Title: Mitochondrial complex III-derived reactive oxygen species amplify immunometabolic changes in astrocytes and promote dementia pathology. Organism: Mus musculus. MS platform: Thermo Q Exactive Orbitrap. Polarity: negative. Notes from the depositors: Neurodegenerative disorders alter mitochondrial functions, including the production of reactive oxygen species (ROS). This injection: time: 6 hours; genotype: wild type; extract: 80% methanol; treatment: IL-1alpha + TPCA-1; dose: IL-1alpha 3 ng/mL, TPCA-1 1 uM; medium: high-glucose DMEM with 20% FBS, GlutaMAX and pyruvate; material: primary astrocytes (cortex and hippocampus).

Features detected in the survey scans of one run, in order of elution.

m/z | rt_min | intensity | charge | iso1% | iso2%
436.827 | 12.79 | 1.2e5 | - | - | -
95.025 | 12.79 | 1.0e5 | - | - | -
96.009 | 12.79 | 8.8e4 | - | - | -
140.994 | 12.79 | 4.6e4 | - | - | -
485.069 | 12.79 | 3.2e4 | - | - | -
181.025 | 12.79 | 3.2e4 | - | - | -
168.066 | 12.79 | 2.6e4 | - | - | -
197.895 | 12.81 | 3.3e5 | - | - | -
193.953 | 12.81 | 2.2e5 | - | - | -
95.976 | 12.81 | 1.7e5 | - | - | -
261.001 | 12.81 | 1.5e5 | - | - | -
207.014 | 12.81 | 1.2e5 | - | - | -
137.940 | 12.81 | 1.2e5 | - | - | -
144.066 | 12.81 | 1.0e5 | - | - | -
296.894 | 12.81 | 7.4e4 | - | - | -
171.020 | 12.81 | 7.0e4 | - | - | -
339.036 | 12.81 | 5.4e4 | - | - | -
171.139 | 12.81 | 5.2e4 | - | - | -
518.844 | 12.81 | 4.8e4 | - | - | -
644.906 | 12.81 | 4.4e4 | - | - | -
155.021 | 12.81 | 3.7e4 | - | - | -
162.031 | 12.81 | 3.3e4 | - | - | -
511.846 | 12.81 | 3.3e4 | - | - | -
149.061 | 12.81 | 2.9e4 | - | - | -
134.017 | 12.83 | 2.8e5 | - | - | -
242.991 | 12.83 | 2.4e5 | - | - | -
210.007 | 12.83 | 1.7e5 | - | - | -
194.901 | 12.83 | 1.5e5 | - | - | -
139.017 | 12.83 | 1.3e5 | - | - | -
124.007 | 12.83 | 8.9e4 | - | - | -
94.030 | 12.83 | 8.1e4 | - | - | -
137.986 | 12.83 | 7.2e4 | - | - | -
166.018 | 12.83 | 5.8e4 | - | - | -
124.051 | 12.83 | 5.0e4 | - | - | -
139.051 | 12.83 | 4.5e4 | - | - | -
122.033 | 12.83 | 3.6e4 | - | - | -
352.890 | 12.83 | 3.1e4 | - | - | -
96.979 | 12.83 | 2.9e4 | - | - | -
476.958 | 12.83 | 2.9e4 | - | - | -
149.994 | 12.83 | 2.9e4 | - | - | -
